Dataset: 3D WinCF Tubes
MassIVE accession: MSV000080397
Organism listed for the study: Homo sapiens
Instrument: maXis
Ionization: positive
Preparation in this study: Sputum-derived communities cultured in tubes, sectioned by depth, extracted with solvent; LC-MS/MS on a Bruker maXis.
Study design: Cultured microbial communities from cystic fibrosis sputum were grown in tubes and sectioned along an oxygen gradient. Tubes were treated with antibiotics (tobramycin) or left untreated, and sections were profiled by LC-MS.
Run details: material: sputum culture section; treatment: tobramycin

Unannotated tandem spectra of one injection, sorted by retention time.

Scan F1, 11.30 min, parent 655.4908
#mass/charge	Height
655.4928	100
652.6221	12
589.5530	20
588.5483	17
588.5046	14
571.5209	14
495.3826	17
374.2427	29
370.3707	12
369.3614	12
341.3156	15
339.3002	14
319.2206	12
308.3299	13
285.2458	12
269.2996	11
265.2677	14
264.1184	12
254.8264	13
241.1849	11
240.2689	11
233.0308	19
225.2079	14
225.0826	14
192.2108	16
191.0742	12
185.1201	15
182.1436	16
181.1523	13
179.0767	15
178.8001	18
175.1324	15
161.1314	15
113.1310	16
109.1058	23
92.9636	13

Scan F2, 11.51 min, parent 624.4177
#mass/charge	Height
608.3936	12
607.3824	44
554.2829	12
552.3270	57
551.3298	74
497.2731	17
496.2664	49
495.2658	100
450.3317	12
440.2017	12
439.2024	40
383.1349	11
327.1068	11
325.1540	13
315.1137	12
314.2709	12
313.2864	13
292.2987	11
282.2840	15
280.2418	11
279.2344	21
265.2660	12
255.1721	13
253.1281	12
252.9637	11
239.2376	10
234.1791	11
215.1383	14
192.9775	13
185.1497	10
177.0632	15
170.0296	11
151.1275	12
135.1076	10
87.0574	13
81.0710	16

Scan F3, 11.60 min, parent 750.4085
#mass/charge	Height
748.5300	11
712.3754	11
711.3708	33
710.3799	29
709.3790	100
642.4294	8
634.5935	9
621.6555	13
589.5046	8
573.4612	8
480.3884	8
479.4260	9
461.1105	10
453.3602	9
439.3768	8
400.2344	8
399.2527	9
389.3101	9
361.2778	8
330.0546	11
313.3098	8
297.2921	8
287.0548	8
265.2502	15
264.2734	10
253.1472	8
242.2944	11
237.2189	8
233.1795	8
233.0490	8
218.9514	11
184.0753	12
166.1279	8
165.1276	10
149.1352	8
118.0917	11

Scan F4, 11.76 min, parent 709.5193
#mass/charge	Height
707.4533	12
664.4822	11
663.4578	11
655.9371	11
641.4976	15
608.3773	11
607.3898	18
587.4439	21
586.4406	18
571.5004	12
549.4733	11
549.2870	13
530.3811	29
509.3993	14
492.4887	13
480.9855	14
476.3364	11
438.2941	12
415.2217	11
407.3044	11
404.0014	14
309.2939	13
264.2669	12
227.1960	14
226.9529	13
216.9148	11
184.0722	14
175.1509	12
164.0081	20
162.0487	14
127.0833	15
126.0724	13
125.0839	29
124.0871	100
124.0007	17
123.0901	44

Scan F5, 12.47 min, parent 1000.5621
#mass/charge	Height
959.6368	12
866.2523	12
850.4865	13
784.3745	13
717.4608	13
717.3775	13
716.3932	14
715.4548	11
715.3938	24
657.0614	11
572.2982	19
569.3342	15
562.2432	12
554.3006	12
504.2616	11
427.2803	12
427.2507	14
423.2348	13
420.1651	12
416.2382	13
415.2115	19
338.1711	11
320.8557	12
319.1003	12
299.0558	11
289.1438	23
289.0718	12
281.1396	20
271.1310	14
263.1366	16
239.1204	11
135.0774	12
129.0537	11
127.0382	11
120.0891	15
119.0845	100

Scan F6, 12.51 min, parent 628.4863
#mass/charge	Height
626.4366	8
625.3077	7
585.5046	6
576.4967	6
563.5121	9
562.5076	22
562.4336	7
561.6874	6
561.6309	6
561.5076	45
560.6185	9
560.4996	100
544.5537	7
463.2123	8
448.9951	9
439.6512	7
421.8744	8
398.1924	6
349.2193	6
341.3076	9
337.2628	5
313.2917	8
313.2671	6
283.2613	6
279.1146	8
278.9054	5
270.2427	9
269.2371	6
264.2698	9
263.2335	6
233.2277	5
179.1775	7
157.1216	6
150.1320	7
135.1029	7
95.0818	9

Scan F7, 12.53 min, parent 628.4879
#mass/charge	Height
580.4896	4
575.4981	4
565.5483	4
562.5063	10
561.5036	54
560.5029	100
518.1356	4
484.2475	5
457.3148	4
454.3143	5
395.2273	5
374.1175	5
359.7173	5
357.1920	5
313.2697	7
311.3213	4
287.2636	4
283.0508	6
265.2728	4
243.9433	4
226.9592	4
177.1135	6
122.0955	7
115.0824	6
114.0972	5
99.0774	4
95.1033	6

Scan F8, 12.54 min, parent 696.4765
#mass/charge	Height
694.6179	11
625.1543	8
621.6205	10
579.5296	11
562.5207	24
561.5056	51
561.1275	7
560.5601	9
560.5002	100
559.3772	9
550.5174	7
535.9373	7
533.5287	6
514.4634	8
510.2429	7
488.4911	6
416.2308	9
402.9631	8
387.3317	10
383.3341	6
380.2016	10
379.1016	8
369.3452	12
319.2061	7
311.2899	10
309.2815	9
260.2557	8
228.1317	8
226.9622	8
200.1257	13
171.0004	6
159.0613	9
156.9798	6
117.0914	18
115.0696	9
101.0679	7

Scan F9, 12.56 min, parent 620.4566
#mass/charge	Height
618.7090	6
618.5941	21
617.5856	7
617.5130	6
617.4685	5
574.4318	5
566.1908	7
564.5554	4
564.4893	6
562.5041	9
561.5085	54
560.5018	100
558.8125	9
558.5306	10
553.4590	9
547.7451	10
542.4774	7
496.0456	5
436.3064	11
427.2933	8
420.3854	7
399.1290	5
387.3821	7
357.1352	6
314.2741	9
308.3328	7
266.8191	11
264.2680	6
252.1326	6
241.0857	9
233.1154	13
232.2027	5
219.2159	7
147.1173	9
80.9510	9

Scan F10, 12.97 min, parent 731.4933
#mass/charge	Height
729.5796	6
689.4413	12
688.4424	33
687.5490	6
687.4420	83
686.4401	100
685.4290	7
675.6022	5
674.5983	4
663.4554	4
618.4918	4
617.5174	5
589.5111	4
580.7479	4
560.5078	5
492.0208	4
467.3289	4
184.0708	10
133.0865	4
87.0435	4

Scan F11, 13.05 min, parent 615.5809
#mass/charge	Height
615.5844	100
613.8146	6
613.4954	12
613.3271	12
612.6578	9
612.3478	9
609.3607	9
602.8812	10
599.2066	13
577.5262	8
573.3660	9
560.5580	9
560.5015	12
533.3359	11
519.0547	8
503.3069	7
499.7055	7
486.9723	9
380.9695	9
339.2875	11
313.2788	14
311.1671	10
289.2211	7
283.2691	11
241.2219	11
218.9132	11
195.1709	17
188.1480	14
177.1168	12
176.0648	13
95.0820	21
89.0553	10
88.0433	12
87.0444	10
81.0674	9

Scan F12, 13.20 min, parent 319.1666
#mass/charge	Height
319.1652	100
314.1015	10
305.1438	9
304.1411	9
303.1296	10
302.1488	18
278.1438	20
264.1179	17
263.1162	11
262.1157	9
261.1059	22
259.7682	9
251.1321	15
239.1241	9
237.1093	16
233.0790	9
222.0890	13
215.0944	11
214.1153	18
213.1716	10
213.1112	35
212.1194	9
202.2203	9
185.0874	10
180.0486	10
162.1074	9
149.1107	10
148.0809	9
145.0726	13
137.0694	13
125.0831	9
123.0704	9
118.0699	10
108.0636	11
96.0613	11
80.9456	12

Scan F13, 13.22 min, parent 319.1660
#mass/charge	Height
319.1658	100
303.1401	28
301.2256	10
281.0974	8
279.1408	11
278.1469	29
276.1270	7
262.1187	8
262.0350	10
261.1348	10
260.1592	9
260.1143	8
259.1566	8
258.1272	6
250.1291	10
249.1053	9
239.1113	16
238.1115	16
237.1144	17
237.0471	14
236.1359	11
236.1069	14
235.1046	12
230.1203	9
229.1275	7
225.1180	8
224.1050	8
215.0944	7
214.1200	10
213.1134	15
212.1040	10
203.1033	9
200.8573	10
192.1277	6
189.1088	7
106.0520	8

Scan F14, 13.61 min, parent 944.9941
#mass/charge	Height
944.9958	100
876.5975	22
875.5561	22
864.1705	45
858.1563	18
842.4133	29
830.4782	19
816.6503	17
796.6982	25
796.5916	25
788.6335	31
782.9386	35
782.6105	22
779.6215	23
769.9883	22
768.1911	27
763.6525	18
756.7795	24
741.7455	19
718.6272	23
700.6234	26
697.6589	22
686.7285	21
652.6865	21
631.0317	19
599.5168	20
587.1263	33
556.8450	22
529.8242	22
476.9125	34
450.3690	25
402.8466	22
395.8315	23
366.8600	34
308.9018	19
90.9731	19
